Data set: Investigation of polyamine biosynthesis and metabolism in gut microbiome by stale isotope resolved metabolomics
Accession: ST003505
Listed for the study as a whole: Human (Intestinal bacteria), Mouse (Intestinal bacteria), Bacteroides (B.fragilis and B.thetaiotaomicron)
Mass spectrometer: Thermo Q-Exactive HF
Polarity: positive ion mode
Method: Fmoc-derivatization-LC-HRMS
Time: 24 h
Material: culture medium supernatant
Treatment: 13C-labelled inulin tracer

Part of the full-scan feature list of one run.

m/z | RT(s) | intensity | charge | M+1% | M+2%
130.1540 | 384 | 1.3e6 | - | - | -
131.1647 | 384 | 4.8e5 | - | - | -
80.0500 | 384 | 1.2e6 | - | - | -
101.0964 | 384 | 1.6e6 | - | - | -
130.1544 | 385 | 1.4e6 | - | - | -
311.2709 | 385 | 7.0e5 | - | - | -
136.0214 | 385 | 1.8e6 | - | - | -
293.2604 | 386 | 6.8e5 | - | - | -
149.0447 | 386 | 5.8e5 | - | - | -
104.0497 | 386 | 2.9e6 | - | - | -
91.0394 | 386 | 1.7e6 | - | - | -
139.1115 | 386 | 1.6e6 | - | - | -
118.0863 | 386 | 7.4e5 | - | - | -
87.0445 | 386 | 6.6e5 | - | - | -
102.1280 | 387 | 1.7e6 | - | - | -
158.0027 | 387 | 1.3e6 | - | - | -
280.1620 | 387 | 7.5e5 | - | - | -
130.1991 | 387 | 4.8e5 | - | - | -
130.1541 | 388 | 1.6e6 | - | - | -
101.0964 | 388 | 1.5e6 | - | - | -
102.0916 | 388 | 7.5e5 | - | - | -
260.0371 | 388 | 5.5e5 | 1 | 24 | -
177.1125 | 388 | 1.4e6 | - | - | -
130.0081 | 388 | 5.0e5 | - | - | -
175.1058 | 388 | 1.4e6 | - | - | -
139.1115 | 389 | 1.6e6 | - | - | -
173.0991 | 389 | 7.5e5 | - | - | -
79.0548 | 389 | 1.8e6 | - | - | -
149.0447 | 389 | 6.0e5 | - | - | -
167.9934 | 389 | 5.6e5 | - | - | -
104.0497 | 390 | 3.2e6 | 1 | 7 | -
79.0548 | 390 | 2.0e6 | - | - | -
91.0394 | 390 | 1.7e6 | - | - | -
136.0214 | 390 | 1.8e6 | - | - | -
139.1115 | 391 | 1.6e6 | - | - | -
118.0652 | 391 | 1.2e6 | 1 | 9 | -
102.0916 | 391 | 7.9e5 | - | - | -
120.0237 | 391 | 5.2e5 | - | - | -
102.1280 | 391 | 2.1e6 | - | - | -
119.0856 | 392 | 1.1e6 | 1 | 12 | -
136.0214 | 392 | 1.9e6 | - | - | -
130.1227 | 392 | 5.5e5 | - | - | -
166.1225 | 393 | 7.9e5 | 1 | 16 | -
81.0704 | 393 | 2.4e6 | - | - | -
104.0497 | 394 | 2.4e6 | - | - | -
280.1032 | 394 | 5.8e5 | 1 | 19 | -
101.0964 | 394 | 1.5e6 | - | - | -
130.1982 | 395 | 4.9e5 | - | - | -
373.2730 | 395 | 9.2e5 | 1 | 29 | -
130.1544 | 396 | 1.4e6 | - | - | -
136.0214 | 396 | 1.9e6 | - | - | -
130.1987 | 396 | 4.9e5 | - | - | -
104.0497 | 397 | 2.9e6 | 1 | 7 | -
446.1148 | 397 | 1.1e6 | - | - | -
139.1115 | 397 | 1.6e6 | - | - | -
266.1722 | 397 | 1.1e6 | 1 | 18 | -
198.1850 | 397 | 9.3e5 | 1 | 15 | -
208.0965 | 397 | 7.0e5 | - | - | -
149.0447 | 397 | 5.9e5 | - | - | -
428.1043 | 397 | 5.5e5 | - | - | -
85.0653 | 397 | 9.8e5 | - | - | -
180.1744 | 397 | 9.1e5 | - | - | -
289.2481 | 397 | 7.7e5 | 1 | 24 | -
130.1194 | 398 | 5.0e5 | 1 | 7 | -
80.0500 | 398 | 1.5e6 | - | - | -
98.5123 | 398 | 6.1e5 | - | - | -
88.0761 | 398 | 5.9e5 | - | - | -
81.0704 | 399 | 2.4e6 | - | - | -
195.0802 | 399 | 8.2e5 | - | - | -
295.0961 | 399 | 5.7e5 | - | - | -
130.1226 | 400 | 5.4e5 | - | - | -
149.0447 | 400 | 5.7e5 | - | - | -
130.1989 | 400 | 5.1e5 | - | - | -
192.1380 | 400 | 4.9e5 | - | - | -
136.0214 | 401 | 1.8e6 | - | - | -
104.0497 | 401 | 3.3e6 | - | - | -
80.0500 | 401 | 1.3e6 | - | - | -
102.0916 | 401 | 8.1e5 | - | - | -
91.0395 | 401 | 1.7e6 | - | - | -
207.1411 | 401 | 7.6e5 | - | - | -
364.1148 | 402 | 5.9e5 | - | - | -
301.1405 | 402 | 5.4e5 | - | - | -
128.1433 | 402 | 5.3e5 | - | - | -
130.1197 | 402 | 5.1e5 | - | - | -
170.1173 | 402 | 4.8e5 | - | - | -
114.0915 | 402 | 3.3e6 | - | - | -
130.1542 | 402 | 1.5e6 | - | - | -
216.1591 | 402 | 1.4e6 | 1 | 13 | -
324.1224 | 402 | 9.9e5 | 1 | 20 | -
195.1378 | 403 | 7.1e5 | 1 | 17 | -
91.0394 | 403 | 1.8e6 | - | - | -
130.1982 | 403 | 5.1e5 | 1 | 8 | -
139.1116 | 403 | 1.7e6 | 1 | 13 | -
234.0216 | 403 | 4.8e5 | 1 | 10 | -
131.1560 | 405 | 7.2e5 | - | - | -
313.2866 | 405 | 1.3e6 | - | - | -
312.2833 | 405 | 5.5e5 | - | - | -
366.3342 | 405 | 1.0e6 | - | - | -
371.2895 | 405 | 6.8e5 | - | - | -
118.0863 | 405 | 6.7e5 | - | - | -
295.2762 | 405 | 5.5e5 | - | - | -
83.0860 | 406 | 6.7e5 | - | - | -
207.1780 | 406 | 1.4e6 | - | - | -
166.1589 | 406 | 9.3e5 | - | - | -
225.1885 | 406 | 6.6e5 | - | - | -
160.1691 | 406 | 6.0e5 | - | - | -
211.0750 | 406 | 5.4e5 | - | - | -
211.1801 | 406 | 2.7e6 | 1 | 19 | 5
80.0500 | 406 | 1.4e6 | - | - | -
230.2111 | 406 | 5.9e5 | 1 | 19 | -
149.0447 | 407 | 5.8e5 | - | - | -
91.0395 | 407 | 1.5e6 | - | - | -
85.0653 | 407 | 9.6e5 | - | - | -
79.0548 | 407 | 1.8e6 | - | - | -
101.0964 | 407 | 1.8e6 | - | - | -
104.0497 | 408 | 2.7e6 | - | - | -
81.0704 | 408 | 2.5e6 | - | - | -
136.0214 | 408 | 1.9e6 | - | - | -
91.0394 | 408 | 1.7e6 | - | - | -
328.2426 | 408 | 5.5e5 | - | - | -
329.2459 | 408 | 1.9e6 | - | - | -
115.1119 | 408 | 1.3e6 | - | - | -
165.0697 | 409 | 3.2e6 | 1 | 15 | -
171.1568 | 409 | 2.3e6 | - | - | -
193.0646 | 409 | 1.6e6 | 1 | 14 | 23
373.2730 | 409 | 1.2e6 | 1 | 24 | -
218.2020 | 409 | 1.1e6 | - | - | -
355.1645 | 409 | 7.3e5 | 1 | 23 | -
170.1535 | 409 | 6.9e5 | - | - | -
173.1647 | 409 | 5.3e5 | - | - | -
266.2140 | 409 | 2.3e6 | - | - | -
247.2001 | 409 | 2.2e6 | - | - | -
79.0548 | 409 | 1.6e6 | 1 | 12 | -
201.1948 | 409 | 1.5e6 | - | - | -
169.1412 | 409 | 1.3e6 | - | - | -
292.0963 | 409 | 1.1e6 | 1 | 20 | -
230.1929 | 409 | 9.5e5 | - | - | -
190.2071 | 409 | 7.6e5 | - | - | -
265.2107 | 409 | 7.4e5 | - | - | -
149.0447 | 409 | 6.8e5 | - | - | -
355.2623 | 409 | 6.4e5 | 1 | 25 | -
332.0887 | 409 | 5.5e5 | 1 | 24 | -
130.1222 | 409 | 5.0e5 | - | - | -
311.2717 | 409 | 4.8e5 | - | - | -
234.0909 | 410 | 1.3e6 | - | - | -
81.0704 | 410 | 2.5e6 | - | - | -
139.1116 | 410 | 1.8e6 | - | - | -
91.0394 | 410 | 1.6e6 | - | - | -
137.1323 | 410 | 1.0e6 | - | - | -
214.1798 | 410 | 6.5e5 | 1 | 17 | -
130.1188 | 410 | 5.4e5 | - | - | -
79.0548 | 411 | 1.8e6 | - | - | -
104.0497 | 411 | 2.7e6 | - | - | -
80.0500 | 412 | 1.5e6 | - | - | -
130.1984 | 412 | 5.3e5 | - | - | -
81.0704 | 412 | 2.4e6 | - | - | -
454.2604 | 412 | 1.3e6 | 1 | 35 | -
334.2944 | 412 | 6.8e5 | 1 | 24 | -
458.2736 | 412 | 5.0e5 | 1 | 38 | -
452.2537 | 412 | 1.1e6 | 1 | 39 | -
456.2671 | 412 | 8.9e5 | 1 | 39 | -
362.3258 | 413 | 1.6e6 | 1 | 22 | -
186.2214 | 413 | 6.2e5 | - | - | -
123.0805 | 413 | 6.1e5 | - | - | -
290.2685 | 413 | 2.1e6 | 1 | 19 | -
306.1725 | 413 | 1.7e6 | - | - | -
129.1274 | 413 | 8.4e5 | - | - | -
305.1691 | 413 | 5.6e5 | - | - | -
265.0702 | 414 | 6.1e5 | - | - | -
516.2070 | 414 | 6.3e5 | 1 | 23 | -
130.1197 | 414 | 5.3e5 | - | - | -
284.0803 | 414 | 5.2e5 | 1 | 21 | 17
89.0602 | 415 | 3.1e6 | - | - | -
444.1857 | 415 | 8.2e5 | 1 | 19 | -
421.1098 | 415 | 6.6e5 | - | - | -
399.1279 | 415 | 6.0e5 | 1 | 22 | -
139.1116 | 415 | 1.6e6 | - | - | -
81.0704 | 415 | 2.3e6 | - | - | -
136.0214 | 416 | 2.0e6 | - | - | -
130.1545 | 416 | 1.6e6 | - | - | -
114.0915 | 417 | 3.1e6 | - | - | -
130.1547 | 417 | 1.4e6 | - | - | -
130.1186 | 418 | 5.0e5 | - | - | -
81.0704 | 418 | 2.2e6 | - | - | -
325.2146 | 418 | 6.9e5 | - | - | -
136.0214 | 418 | 1.9e6 | - | - | -
130.1539 | 418 | 1.5e6 | - | - | -
87.0445 | 419 | 1.3e6 | - | - | -
104.0497 | 419 | 2.5e6 | - | - | -
114.0915 | 420 | 3.0e6 | - | - | -
327.1909 | 420 | 1.7e6 | - | - | -
127.0754 | 420 | 8.7e5 | - | - | -
130.1984 | 420 | 5.6e5 | - | - | -
195.0802 | 421 | 6.7e5 | - | - | -
81.0704 | 421 | 2.5e6 | - | - | -
101.0964 | 421 | 1.6e6 | - | - | -
130.1186 | 421 | 5.3e5 | - | - | -
328.1537 | 422 | 3.3e6 | 1 | 23 | 2
732.3998 | 422 | 6.8e5 | 1 | 32 | -
393.1666 | 422 | 5.7e5 | - | - | -
372.2374 | 422 | 1.3e6 | 1 | 25 | -
95.0859 | 422 | 7.8e5 | - | - | -
337.2003 | 422 | 5.9e5 | 1 | 19 | -
114.0915 | 422 | 2.9e6 | - | - | -
153.0908 | 422 | 2.9e6 | 1 | 11 | -
87.0445 | 422 | 2.4e6 | - | - | -
133.1010 | 422 | 2.0e6 | - | - | -
101.0964 | 422 | 1.7e6 | 1 | 9 | -
149.0959 | 422 | 1.7e6 | 1 | 12 | -
127.0754 | 422 | 1.3e6 | 1 | 9 | -
129.0910 | 422 | 6.2e5 | - | - | -
130.1223 | 422 | 5.6e5 | - | - | -
109.0650 | 422 | 5.4e5 | - | - | -
103.0756 | 422 | 4.9e5 | - | - | -
731.3962 | 423 | 1.6e6 | - | - | -
111.0806 | 423 | 1.3e6 | - | - | -
131.1560 | 423 | 8.2e5 | - | - | -
83.0860 | 423 | 6.6e5 | - | - | -
130.1984 | 423 | 6.0e5 | - | - | -
135.0803 | 423 | 5.1e5 | - | - | -
136.0214 | 423 | 1.9e6 | - | - | -
139.1115 | 423 | 1.7e6 | - | - | -
125.0961 | 423 | 7.1e5 | - | - | -
85.0653 | 424 | 1.1e6 | - | - | -
147.0802 | 424 | 6.9e5 | 1 | 15 | -
129.1274 | 425 | 8.4e5 | - | - | -
236.1408 | 425 | 7.8e5 | - | - | -
130.0652 | 425 | 7.2e5 | - | - | -
371.2059 | 425 | 6.3e5 | 1 | 28 | 16
130.1983 | 425 | 5.5e5 | - | - | -
437.1337 | 425 | 7.9e5 | 1 | 25 | -
335.1383 | 425 | 5.2e5 | 1 | 35 | -
81.0704 | 425 | 2.3e6 | - | - | -
130.1542 | 425 | 1.7e6 | - | - | -
91.0394 | 426 | 1.7e6 | - | - | -
130.1187 | 426 | 5.2e5 | - | - | -
136.0214 | 427 | 1.9e6 | - | - | -
79.0548 | 427 | 1.9e6 | - | - | -
115.1119 | 427 | 1.2e6 | - | - | -
148.0424 | 427 | 1.9e6 | - | - | -
130.1543 | 427 | 1.6e6 | - | - | -
366.1127 | 427 | 6.5e5 | 1 | 27 | -
114.0915 | 428 | 3.1e6 | - | - | -
389.1886 | 428 | 2.2e6 | 1 | 29 | 2
87.0445 | 428 | 3.0e6 | - | - | -
122.0635 | 428 | 1.0e6 | - | - | -
88.0761 | 429 | 5.9e5 | - | - | -
136.0214 | 429 | 1.8e6 | - | - | -
130.1547 | 429 | 1.5e6 | 1 | 6 | -
355.1280 | 429 | 7.0e5 | 1 | 21 | -
130.1988 | 429 | 5.6e5 | - | - | -
391.2835 | 429 | 1.9e6 | 1 | 29 | -
304.2841 | 429 | 7.6e5 | 1 | 25 | -
373.2730 | 429 | 7.1e5 | 1 | 24 | -
100.0396 | 430 | 5.0e5 | - | - | -
104.0497 | 430 | 2.6e6 | - | - | -
456.1886 | 431 | 1.2e6 | - | - | -
130.1540 | 431 | 1.5e6 | - | - | -
139.1116 | 431 | 1.6e6 | - | - | -
101.0964 | 431 | 1.5e6 | - | - | -
149.0595 | 431 | 8.9e5 | - | - | -
238.1182 | 431 | 4.9e5 | 1 | 17 | -
104.0497 | 432 | 2.7e6 | - | - | -
116.0527 | 432 | 1.7e6 | - | - | -
130.1994 | 432 | 5.9e5 | - | - | -
87.0445 | 432 | 3.3e6 | - | - | -
136.0214 | 432 | 1.9e6 | - | - | -
479.2646 | 432 | 5.8e5 | 1 | 32 | -
88.1125 | 433 | 1.5e6 | - | - | -
281.0409 | 433 | 8.6e5 | - | - | -
131.1647 | 433 | 6.6e5 | - | - | -
286.2736 | 433 | 1.2e6 | 1 | 22 | -
118.0652 | 433 | 1.2e6 | - | - | -
266.1171 | 433 | 1.0e6 | 1 | 19 | -
130.1187 | 433 | 6.3e5 | - | - | -
104.0497 | 433 | 2.7e6 | - | - | -
241.1331 | 433 | 1.3e6 | 1 | 20 | -
102.1280 | 434 | 2.0e6 | - | - | -
130.1542 | 434 | 1.6e6 | - | - | -
214.2526 | 435 | 5.4e5 | - | - | -
130.1197 | 435 | 5.1e5 | - | - | -
104.0497 | 435 | 2.7e6 | - | - | -
149.0448 | 435 | 5.7e5 | - | - | -
416.1545 | 435 | 1.3e6 | 1 | 23 | -
195.0802 | 435 | 1.2e6 | 1 | 18 | -
129.1274 | 435 | 8.7e5 | - | - | -
131.1566 | 435 | 6.3e5 | - | - | -
205.1432 | 436 | 3.1e6 | - | - | -
79.0548 | 437 | 1.8e6 | - | - | -
114.0915 | 437 | 3.0e6 | - | - | -
158.0027 | 437 | 7.1e5 | - | - | -
145.1221 | 437 | 5.2e5 | - | - | -
101.0964 | 437 | 1.5e6 | - | - | -
80.0500 | 437 | 1.4e6 | - | - | -
95.0859 | 438 | 6.5e5 | - | - | -
130.1186 | 438 | 5.3e5 | - | - | -
187.1148 | 438 | 2.4e6 | 1 | 15 | -
183.1014 | 438 | 1.3e6 | - | - | -
185.1081 | 439 | 1.6e6 | - | - | -
359.1132 | 439 | 9.1e5 | - | - | -
224.1277 | 439 | 6.6e5 | 1 | 16 | -
360.1167 | 439 | 5.4e5 | - | - | -
87.0445 | 439 | 3.1e6 | - | - | -
102.1280 | 439 | 1.9e6 | - | - | -
316.2842 | 439 | 1.1e6 | 1 | 24 | -
102.0916 | 440 | 7.3e5 | - | - | -
136.0214 | 440 | 2.0e6 | - | - | -
130.1196 | 440 | 5.4e5 | - | - | -
114.0915 | 441 | 2.8e6 | - | - | -
104.0497 | 441 | 3.2e6 | - | - | -
130.1547 | 441 | 1.7e6 | - | - | -
163.0751 | 442 | 6.4e5 | - | - | -
286.2737 | 442 | 7.4e5 | 1 | 21 | -
149.0447 | 442 | 6.4e5 | - | - | -
193.0646 | 442 | 5.9e5 | - | - | -
479.2647 | 442 | 5.8e5 | 1 | 38 | -
81.0704 | 442 | 2.6e6 | - | - | -
91.0394 | 442 | 1.7e6 | - | - | -
114.0915 | 443 | 3.0e6 | - | - | -
87.0445 | 443 | 2.1e6 | - | - | -
80.0500 | 443 | 1.3e6 | - | - | -
131.1565 | 443 | 7.0e5 | - | - | -
238.1182 | 443 | 6.4e5 | - | - | -
130.1225 | 443 | 5.3e5 | - | - | -
195.1126 | 443 | 4.8e5 | - | - | -
89.0602 | 443 | 3.3e6 | - | - | -
270.2536 | 443 | 8.4e5 | - | - | -
522.1866 | 443 | 6.9e5 | 1 | 32 | -
456.1887 | 443 | 5.7e5 | - | - | -
208.1694 | 444 | 2.2e6 | 1 | 14 | -
85.0653 | 444 | 9.9e5 | - | - | -
124.1121 | 444 | 5.7e5 | - | - | -
102.1280 | 444 | 1.9e6 | - | - | -
247.1777 | 444 | 1.3e6 | 1 | 17 | -
138.1275 | 444 | 5.2e5 | - | - | -
101.0966 | 444 | 1.4e6 | - | - | -
144.0807 | 444 | 7.6e5 | - | - | -
449.2259 | 444 | 5.5e5 | 1 | 19 | -
226.1798 | 445 | 2.5e6 | - | - | -
139.1116 | 445 | 1.7e6 | - | - | -
448.2225 | 445 | 1.8e6 | - | - | -
150.0265 | 445 | 1.6e6 | 1 | 7 | -
87.0445 | 445 | 1.2e6 | - | - | -
131.1560 | 445 | 9.0e5 | - | - | -
102.0916 | 445 | 7.6e5 | - | - | -
223.0961 | 445 | 5.6e5 | 1 | 18 | -
102.1280 | 446 | 1.9e6 | - | - | -
225.0543 | 446 | 7.4e5 | - | - | -
266.1172 | 447 | 1.0e6 | 1 | 24 | -
114.0915 | 447 | 2.9e6 | - | - | -
136.0214 | 447 | 1.9e6 | - | - | -
130.1542 | 447 | 1.7e6 | - | - | -
139.1116 | 448 | 1.7e6 | - | - | -
87.0809 | 448 | 8.7e5 | 1 | 5 | -
130.1187 | 448 | 5.8e5 | - | - | -
104.0497 | 448 | 2.7e6 | 1 | 8 | -
79.0548 | 448 | 1.9e6 | - | - | -
121.1013 | 448 | 7.6e5 | - | - | -
339.1698 | 448 | 5.8e5 | 1 | 29 | -
149.0448 | 448 | 5.8e5 | - | - | -
88.1125 | 448 | 1.6e6 | - | - | -
114.0915 | 449 | 3.1e6 | - | - | -
102.1280 | 449 | 2.0e6 | - | - | -
130.1989 | 449 | 5.5e5 | - | - | -
130.1225 | 449 | 5.4e5 | - | - | -
104.0498 | 449 | 2.4e6 | - | - | -
116.0528 | 449 | 2.0e6 | - | - | -
101.0964 | 449 | 1.6e6 | - | - | -
130.1543 | 449 | 1.6e6 | - | - | -
272.2216 | 450 | 8.2e5 | 1 | 17 | -
211.1690 | 450 | 8.9e5 | 1 | 18 | -
95.0859 | 450 | 7.8e5 | - | - | -
250.1774 | 450 | 7.4e5 | - | - | -
136.0214 | 451 | 1.9e6 | - | - | -
229.1988 | 451 | 1.4e6 | 1 | 8 | -
193.1585 | 451 | 1.4e6 | 1 | 16 | -
175.1480 | 451 | 1.0e6 | 1 | 15 | -
130.1187 | 451 | 6.4e5 | - | - | -
114.0915 | 452 | 3.1e6 | - | - | -
91.0394 | 452 | 1.6e6 | - | - | -
102.1280 | 452 | 1.9e6 | - | - | -
130.1544 | 452 | 1.6e6 | - | - | -
139.1116 | 453 | 1.7e6 | - | - | -
382.2120 | 453 | 8.0e5 | 1 | 24 | -
98.5124 | 453 | 6.4e5 | - | - | -
279.0930 | 454 | 6.1e5 | - | - | -
78.0192 | 454 | 1.8e6 | - | - | -
80.0500 | 454 | 1.4e6 | - | - | -
359.1359 | 455 | 2.3e6 | 1 | 19 | -
101.0964 | 455 | 1.6e6 | 1 | 10 | -
130.1540 | 455 | 1.7e6 | - | - | -
302.3049 | 455 | 1.6e6 | 1 | 19 | -
87.0809 | 455 | 8.2e5 | - | - | -
130.1988 | 455 | 6.4e5 | - | - | -
159.0763 | 455 | 8.6e5 | - | - | -
149.0448 | 456 | 5.5e5 | - | - | -
375.1667 | 456 | 1.1e6 | 1 | 30 | -
130.1188 | 456 | 5.8e5 | - | - | -
398.2431 | 456 | 5.0e5 | - | - | -
377.1739 | 457 | 2.5e6 | 1 | 20 | -
